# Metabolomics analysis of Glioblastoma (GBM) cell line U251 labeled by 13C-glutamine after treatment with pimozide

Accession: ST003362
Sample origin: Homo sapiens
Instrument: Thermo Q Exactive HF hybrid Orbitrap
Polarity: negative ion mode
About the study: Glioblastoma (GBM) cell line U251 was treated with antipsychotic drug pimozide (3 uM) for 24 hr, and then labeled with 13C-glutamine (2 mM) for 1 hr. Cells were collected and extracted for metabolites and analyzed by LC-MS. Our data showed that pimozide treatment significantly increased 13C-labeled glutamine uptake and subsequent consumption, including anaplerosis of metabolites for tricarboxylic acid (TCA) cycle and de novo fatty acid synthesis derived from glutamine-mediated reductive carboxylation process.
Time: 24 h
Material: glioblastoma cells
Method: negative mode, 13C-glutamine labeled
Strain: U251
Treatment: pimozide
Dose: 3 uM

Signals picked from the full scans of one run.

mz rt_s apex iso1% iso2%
371.059 313 2.2e5 21 -
72.993 314 1.8e5 - -
182.013 314 3.0e5 - -
329.086 316 4.6e5 13 -
145.051 317 2.5e5 - -
134.047 317 9.0e5 - -
326.110 317 3.3e5 - -
266.089 317 2.6e5 - -
171.010 317 2.1e5 - -
289.067 317 1.5e6 12 -
306.058 318 1.3e6 10 -
119.035 318 4.3e5 - -
524.298 319 4.6e5 25 3
174.041 320 1.8e5 - -
197.808 320 5.9e5 - -
195.811 320 4.6e5 - -
199.805 320 2.7e5 - -
522.283 321 9.6e5 29 -
181.072 321 3.1e5 - -
132.868 322 5.6e5 - -
160.935 322 2.2e5 - -
621.304 322 4.7e5 33 -
496.267 322 3.2e5 22 -
190.018 322 2.5e5 - -
189.040 323 8.9e5 7 -
599.319 323 4.7e5 - -
619.289 323 4.6e5 32 -
494.252 323 2.2e5 - -
597.304 324 6.6e5 31 -
185.022 324 1.9e5 - -
201.999 325 2.4e5 - -
178.026 325 1.7e6 6 -
176.019 325 1.2e6 - -
85.029 325 2.9e5 13 20
129.019 325 1.7e6 8 -
190.072 325 1.6e6 - -
115.022 325 4.4e5 - -
132.029 325 3.8e5 - -
88.039 325 3.4e5 - -
133.033 325 1.4e6 3 -
111.009 325 4.3e5 - -
204.944 326 4.2e5 - -
174.023 326 1.9e5 - -
136.863 327 1.9e5 - -
134.865 328 5.4e5 - -
133.014 328 4.2e5 - -
167.837 329 5.5e5 - -
171.832 329 3.8e5 - -
169.834 329 7.3e5 - -
218.067 330 1.5e6 - -
315.833 330 7.5e5 13 73
162.839 331 4.8e5 - -
215.877 331 4.8e5 - -
213.880 331 1.2e6 - -
273.890 331 1.8e5 - -
150.031 332 3.2e5 - -
177.041 332 2.0e5 - -
145.014 333 1.7e5 - -
177.903 334 5.4e5 - -
170.024 334 3.0e5 9 23
122.976 334 1.8e5 - -
210.931 335 1.8e5 - -
146.028 335 8.5e5 - -
208.934 335 2.8e5 - -
194.906 335 1.7e6 - -
246.937 335 4.1e5 - -
209.045 335 3.3e5 10 -
260.965 335 2.9e5 - -
248.932 335 2.3e5 - -
218.962 335 1.9e5 - -
187.942 335 4.7e5 - -
195.905 335 2.7e5 - -
71.014 336 1.8e5 - -
121.029 336 2.2e5 - -
662.102 336 6.1e5 27 7
165.019 336 4.1e5 11 -
245.947 336 2.0e5 - -
196.902 336 1.9e5 - -
185.022 336 2.4e5 - -
254.881 338 2.2e5 - -
206.789 338 4.3e5 - -
361.780 338 3.5e5 12 30
306.912 338 2.9e5 16 49
204.791 338 2.9e5 - -
324.922 338 2.9e5 - -
259.827 338 2.5e5 - -
359.783 338 2.4e5 - -
326.919 338 2.1e5 22 -
176.904 338 2.0e5 - -
208.786 338 2.0e5 - -
304.915 338 1.8e5 10 -
303.766 338 1.4e6 7 -
347.716 338 1.3e6 7 -
178.844 338 6.5e5 - -
180.842 338 6.4e5 - -
228.934 338 1.9e5 - -
241.757 339 3.0e5 - -
303.681 339 9.0e5 - -
301.683 339 7.3e5 - -
305.679 339 4.7e5 - -
